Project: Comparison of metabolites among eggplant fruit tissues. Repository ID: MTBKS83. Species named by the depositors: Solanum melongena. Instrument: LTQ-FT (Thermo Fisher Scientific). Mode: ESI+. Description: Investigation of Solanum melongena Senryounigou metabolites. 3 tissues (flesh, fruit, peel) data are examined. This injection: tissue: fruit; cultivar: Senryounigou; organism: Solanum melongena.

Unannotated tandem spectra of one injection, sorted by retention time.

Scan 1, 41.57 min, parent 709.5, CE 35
(579.6, 3)
(595.5, 39)
(596.5, 28)
(597.5, 100)
(598.6, 31)

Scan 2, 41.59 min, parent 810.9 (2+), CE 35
(308.3, 3)
(658.2, 3)
(666.1, 19)
(667.0, 5)
(680.1, 69)
(681.2, 8)
(722.5, 12)
(723.1, 5)
(727.6, 5)
(728.5, 2)
(736.7, 100)
(737.5, 20)
(788.0, 16)
(788.8, 10)
(793.3, 10)
(794.1, 3)
(994.4, 6)
(995.5, 3)
(1065.6, 10)
(1066.6, 5)
(1164.6, 23)
(1165.6, 15)
(1166.7, 4)
(1221.6, 10)
(1222.6, 6)

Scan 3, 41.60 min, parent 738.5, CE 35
(595.5, 13)
(597.4, 100)
(598.5, 28)

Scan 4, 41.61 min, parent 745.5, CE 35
(243.0, 3)
(299.3, 2)
(313.1, 6)
(317.3, 10)
(335.3, 8)
(336.1, 2)
(353.2, 6)
(393.2, 7)
(488.7, 7)
(489.4, 3)
(571.2, 3)
(572.8, 18)
(573.6, 100)
(574.7, 8)
(598.2, 3)
(600.5, 4)
(601.4, 7)
(602.1, 2)
(602.9, 6)
(603.7, 3)
(605.6, 3)
(633.8, 3)
(672.6, 5)
(677.5, 3)
(686.4, 5)
(694.5, 3)
(695.3, 8)
(709.6, 4)
(727.2, 35)

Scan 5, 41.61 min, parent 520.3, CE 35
(184.1, 100)
(185.2, 5)
(502.4, 44)
(503.5, 12)

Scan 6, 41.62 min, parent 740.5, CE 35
(595.6, 3)
(596.9, 14)
(597.5, 100)
(598.6, 52)
(599.5, 73)
(600.5, 24)
(722.6, 2)

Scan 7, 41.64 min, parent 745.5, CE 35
(235.5, 5)
(261.3, 3)
(312.6, 3)
(313.2, 4)
(317.4, 23)
(333.2, 3)
(335.4, 5)
(362.9, 3)
(415.3, 7)
(466.4, 3)
(467.4, 3)
(485.1, 6)
(498.4, 4)
(572.5, 20)
(573.6, 100)
(575.4, 3)
(576.5, 3)
(600.5, 11)
(601.6, 20)
(602.6, 22)
(603.5, 9)
(604.4, 6)
(605.5, 8)
(608.1, 3)
(609.5, 6)
(617.9, 6)
(632.7, 3)
(657.3, 3)
(666.0, 5)
(684.3, 4)
(693.3, 3)
(694.1, 5)
(708.6, 7)
(709.5, 3)
(727.3, 23)
(728.2, 17)

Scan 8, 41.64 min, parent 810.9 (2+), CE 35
(308.3, 4)
(657.7, 2)
(666.1, 15)
(666.9, 6)
(671.4, 3)
(680.1, 58)
(681.0, 15)
(722.4, 7)
(723.1, 10)
(727.6, 4)
(736.6, 100)
(737.6, 17)
(780.5, 4)
(787.9, 11)
(788.7, 12)
(793.3, 6)
(794.2, 3)
(994.6, 5)
(995.4, 2)
(1065.6, 7)
(1066.6, 4)
(1164.5, 17)
(1165.7, 14)
(1221.6, 8)
(1222.6, 5)
(1223.7, 3)

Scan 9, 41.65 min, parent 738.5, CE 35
(595.4, 11)
(597.5, 100)
(598.5, 30)

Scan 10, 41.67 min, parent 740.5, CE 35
(597.4, 100)
(598.5, 49)
(599.5, 85)
(600.5, 20)
(722.4, 3)

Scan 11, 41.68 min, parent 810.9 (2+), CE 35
(308.3, 3)
(456.3, 3)
(538.2, 2)
(666.1, 20)
(667.0, 5)
(671.4, 2)
(680.1, 60)
(681.2, 13)
(713.6, 3)
(722.6, 12)
(723.6, 3)
(727.7, 5)
(736.6, 100)
(737.6, 24)
(780.4, 2)
(788.3, 18)
(789.2, 5)
(793.0, 3)
(793.6, 7)
(794.5, 3)
(994.5, 4)
(1065.6, 8)
(1066.7, 4)
(1136.8, 3)
(1164.6, 20)
(1165.6, 13)
(1166.7, 5)
(1221.5, 11)
(1222.6, 5)

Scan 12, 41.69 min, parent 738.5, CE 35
(595.5, 17)
(597.5, 100)
(598.5, 41)
(721.2, 2)

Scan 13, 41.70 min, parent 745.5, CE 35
(281.0, 3)
(294.5, 3)
(311.2, 3)
(313.8, 4)
(317.5, 7)
(335.3, 11)
(336.5, 4)
(349.2, 2)
(415.2, 7)
(416.2, 2)
(468.4, 4)
(572.9, 35)
(573.6, 100)
(591.2, 5)
(592.8, 2)
(600.7, 9)
(601.5, 10)
(602.6, 22)
(603.5, 3)
(604.6, 4)
(605.4, 14)
(607.4, 5)
(615.6, 3)
(617.5, 3)
(656.5, 5)
(681.0, 9)
(686.2, 3)
(694.8, 6)
(711.3, 2)
(725.4, 3)
(727.3, 18)
(728.5, 4)

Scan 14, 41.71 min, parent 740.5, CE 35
(595.7, 5)
(596.8, 15)
(597.5, 100)
(598.5, 56)
(599.5, 96)
(600.5, 38)

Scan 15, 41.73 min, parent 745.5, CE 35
(240.5, 3)
(245.1, 3)
(311.4, 7)
(313.5, 17)
(317.3, 12)
(335.4, 13)
(353.4, 4)
(365.0, 5)
(370.4, 3)
(513.9, 3)
(549.4, 4)
(564.1, 3)
(572.0, 22)
(572.8, 24)
(573.5, 100)
(574.3, 6)
(587.2, 10)
(591.0, 4)
(600.3, 8)
(601.5, 8)
(602.5, 23)
(603.6, 10)
(604.3, 7)
(605.6, 10)
(617.4, 8)
(618.5, 4)
(628.7, 5)
(645.1, 5)
(651.5, 4)
(658.2, 7)
(670.5, 5)
(694.1, 7)
(708.6, 5)
(710.6, 5)
(726.4, 4)
(727.2, 16)

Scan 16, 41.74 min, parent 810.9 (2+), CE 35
(308.3, 4)
(421.2, 2)
(439.1, 3)
(456.4, 3)
(626.5, 3)
(627.4, 2)
(665.8, 13)
(666.6, 16)
(671.5, 3)
(680.1, 81)
(681.1, 19)
(722.4, 13)
(723.2, 15)
(724.3, 3)
(728.2, 10)
(736.4, 84)
(737.1, 100)
(738.2, 9)
(780.4, 3)
(788.2, 28)
(789.1, 6)
(793.3, 11)
(794.2, 7)
(994.5, 8)
(995.5, 3)
(1065.5, 15)
(1066.5, 7)
(1136.9, 2)
(1164.6, 27)
(1165.6, 13)
(1166.6, 4)
(1167.7, 2)
(1221.6, 13)
(1222.7, 7)
(1223.8, 4)
(1224.6, 2)

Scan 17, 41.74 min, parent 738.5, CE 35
(595.5, 19)
(597.4, 100)
(598.4, 31)
(721.3, 2)

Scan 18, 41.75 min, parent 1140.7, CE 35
(879.9, 2)
(1010.6, 4)
(1053.4, 4)
(1054.5, 4)
(1081.7, 100)
(1082.7, 60)
(1083.7, 22)
(1084.8, 8)
(1111.7, 4)
(1112.7, 2)
(1121.7, 43)
(1122.7, 19)
(1123.6, 8)
(1124.6, 3)

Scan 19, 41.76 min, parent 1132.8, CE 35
(1043.4, 3)
(1083.6, 3)
(1101.5, 100)
(1102.4, 7)

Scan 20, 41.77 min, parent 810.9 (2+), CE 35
(308.3, 3)
(665.8, 9)
(666.6, 11)
(667.7, 3)
(680.1, 62)
(681.1, 13)
(722.4, 8)
(723.2, 10)
(727.7, 8)
(728.5, 3)
(736.7, 100)
(737.6, 19)
(788.1, 17)
(789.1, 3)
(793.2, 10)
(794.1, 4)
(994.5, 3)
(995.7, 3)
(1065.5, 7)
(1066.5, 5)
(1067.7, 2)
(1164.6, 18)
(1165.5, 13)
(1166.6, 4)
(1221.6, 8)
(1222.6, 4)

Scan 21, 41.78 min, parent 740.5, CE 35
(595.6, 3)
(596.8, 15)
(597.5, 100)
(598.6, 58)
(599.5, 93)
(600.5, 36)

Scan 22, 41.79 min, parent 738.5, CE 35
(595.5, 18)
(597.4, 100)
(598.5, 33)

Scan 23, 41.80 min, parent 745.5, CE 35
(271.0, 3)
(277.5, 3)
(283.4, 3)
(299.4, 3)
(317.4, 17)
(318.7, 3)
(335.4, 16)
(338.2, 7)
(373.2, 3)
(376.3, 3)
(393.3, 2)
(415.3, 3)
(459.7, 3)
(467.3, 7)
(472.7, 4)
(485.7, 3)
(496.9, 4)
(571.7, 7)
(572.7, 34)
(573.5, 100)
(600.7, 13)
(601.7, 27)
(602.7, 22)
(603.6, 9)
(605.5, 3)
(615.6, 3)
(617.6, 3)
(619.4, 2)
(629.6, 2)
(632.5, 4)
(656.5, 9)
(694.3, 10)
(709.1, 3)
(710.2, 2)
(725.8, 11)
(727.3, 36)

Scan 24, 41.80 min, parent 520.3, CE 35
(184.1, 100)
(185.1, 3)
(502.4, 98)
(503.4, 28)

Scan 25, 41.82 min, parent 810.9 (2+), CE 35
(308.2, 3)
(364.2, 2)
(439.2, 3)
(666.0, 18)
(666.9, 4)
(680.1, 60)
(680.9, 12)
(722.7, 18)
(723.7, 5)
(727.7, 6)
(736.6, 100)
(737.6, 21)
(787.8, 10)
(788.6, 10)
(793.2, 9)
(794.2, 5)
(994.5, 5)
(995.6, 2)
(1065.6, 9)
(1066.6, 5)
(1067.4, 2)
(1164.6, 21)
(1165.6, 13)
(1166.7, 4)
(1221.6, 7)
(1222.6, 6)
(1223.7, 4)

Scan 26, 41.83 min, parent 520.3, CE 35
(184.1, 85)
(185.2, 2)
(502.4, 100)
(503.5, 28)

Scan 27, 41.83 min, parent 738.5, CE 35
(595.5, 22)
(596.8, 12)
(597.5, 100)
(598.5, 37)

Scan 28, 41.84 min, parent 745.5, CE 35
(277.3, 2)
(317.4, 13)
(318.2, 4)
(335.4, 5)
(353.3, 6)
(375.3, 3)
(457.2, 3)
(510.0, 3)
(510.9, 3)
(517.1, 12)
(519.3, 3)
(571.4, 3)
(572.6, 12)
(573.5, 100)
(591.8, 2)
(599.8, 6)
(600.6, 8)
(601.6, 32)
(602.6, 15)
(603.7, 6)
(605.4, 8)
(607.3, 5)
(608.4, 6)
(609.5, 4)
(617.3, 5)
(618.7, 3)
(623.5, 3)
(631.6, 4)
(633.8, 4)
(651.2, 10)
(681.1, 6)
(694.7, 19)
(726.1, 5)
(727.7, 32)
(728.6, 4)
(730.6, 2)

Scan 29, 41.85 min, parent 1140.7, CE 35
(1010.6, 5)
(1011.6, 3)
(1053.6, 3)
(1081.6, 100)
(1082.7, 64)
(1083.7, 27)
(1084.8, 5)
(1111.6, 3)
(1112.7, 2)
(1121.7, 42)
(1122.7, 21)
(1123.8, 7)

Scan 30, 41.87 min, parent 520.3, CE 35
(184.1, 67)
(185.1, 3)
(502.4, 100)
(503.4, 27)

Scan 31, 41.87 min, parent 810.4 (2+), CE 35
(308.2, 4)
(439.3, 3)
(456.2, 4)
(538.4, 3)
(555.4, 4)
(665.9, 22)
(666.6, 22)
(667.6, 5)
(671.6, 6)
(679.8, 57)
(680.6, 67)
(681.5, 4)
(714.1, 3)
(722.6, 30)
(723.6, 5)
(727.6, 12)
(728.6, 4)
(736.4, 99)
(737.1, 100)
(738.1, 10)
(780.5, 4)
(787.8, 16)
(788.6, 22)
(789.9, 3)
(792.7, 6)
(793.5, 14)
(994.6, 9)
(995.6, 4)
(1065.5, 19)
(1066.6, 7)
(1164.6, 35)
(1165.6, 14)
(1166.6, 8)
(1221.6, 17)
(1222.6, 10)
(1223.7, 3)

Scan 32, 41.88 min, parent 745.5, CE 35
(261.5, 2)
(313.3, 10)
(317.3, 3)
(318.7, 4)
(335.3, 10)
(401.4, 8)
(407.1, 5)
(411.3, 3)
(455.3, 2)
(459.4, 2)
(464.9, 3)
(572.4, 9)
(573.5, 100)
(600.9, 5)
(601.6, 9)
(602.5, 14)
(603.8, 9)
(604.5, 2)
(605.5, 10)
(607.5, 3)
(613.7, 5)
(616.0, 6)
(617.9, 3)
(631.7, 3)
(656.5, 3)
(677.6, 2)
(694.2, 4)
(700.8, 3)
(708.6, 4)
(719.4, 3)
(726.9, 15)
(727.6, 16)
(728.9, 3)
(729.8, 2)

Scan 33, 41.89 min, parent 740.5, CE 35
(597.4, 96)
(598.5, 42)
(599.5, 100)
(600.5, 30)
(721.8, 3)

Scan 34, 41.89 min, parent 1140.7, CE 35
(810.4, 2)
(914.6, 2)
(1010.5, 4)
(1011.5, 3)
(1053.6, 3)
(1054.6, 3)
(1081.7, 100)
(1082.7, 59)
(1083.7, 20)
(1084.6, 5)
(1111.7, 3)
(1121.7, 35)
(1122.7, 19)
(1123.7, 9)
(1124.7, 3)

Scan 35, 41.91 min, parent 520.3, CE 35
(184.1, 59)
(185.1, 2)
(502.4, 100)
(503.5, 21)

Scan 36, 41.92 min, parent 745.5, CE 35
(243.5, 4)
(261.7, 4)
(307.5, 5)
(311.3, 4)
(315.1, 3)
(317.4, 26)
(335.2, 2)
(347.2, 2)
(353.8, 3)
(405.4, 3)
(415.4, 4)
(460.6, 5)
(501.0, 2)
(515.4, 3)
(518.4, 3)
(520.5, 3)
(537.0, 4)
(559.8, 2)
(571.9, 20)
(572.9, 41)
(573.5, 100)
(599.4, 4)
(600.5, 7)
(601.4, 22)
(602.6, 28)
(606.9, 4)
(615.3, 3)
(634.8, 3)
(657.0, 4)
(684.6, 5)
(688.2, 5)
(693.7, 7)
(695.3, 10)
(709.9, 4)
(725.4, 5)
(727.0, 32)

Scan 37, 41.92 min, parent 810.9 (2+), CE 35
(308.2, 2)
(665.8, 8)
(666.6, 11)
(679.8, 39)
(680.5, 30)
(681.5, 8)
(722.4, 10)
(723.3, 9)
(727.7, 6)
(728.5, 2)
(736.6, 100)
(737.6, 13)
(788.1, 12)
(789.0, 5)
(793.4, 6)
(794.1, 5)
(994.4, 5)
(995.6, 3)
(1065.5, 5)
(1066.5, 6)
(1164.6, 20)
(1165.6, 12)
(1166.8, 5)
(1221.7, 8)
(1222.7, 5)
(1223.7, 2)

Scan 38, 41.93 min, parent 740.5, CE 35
(595.5, 2)
(596.9, 18)
(597.5, 70)
(598.6, 50)
(599.6, 100)
(600.6, 36)

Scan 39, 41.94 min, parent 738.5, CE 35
(595.5, 22)
(596.8, 9)
(597.5, 100)
(598.5, 31)

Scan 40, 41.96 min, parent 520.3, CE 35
(184.2, 59)
(185.1, 3)
(502.4, 100)
(503.4, 24)
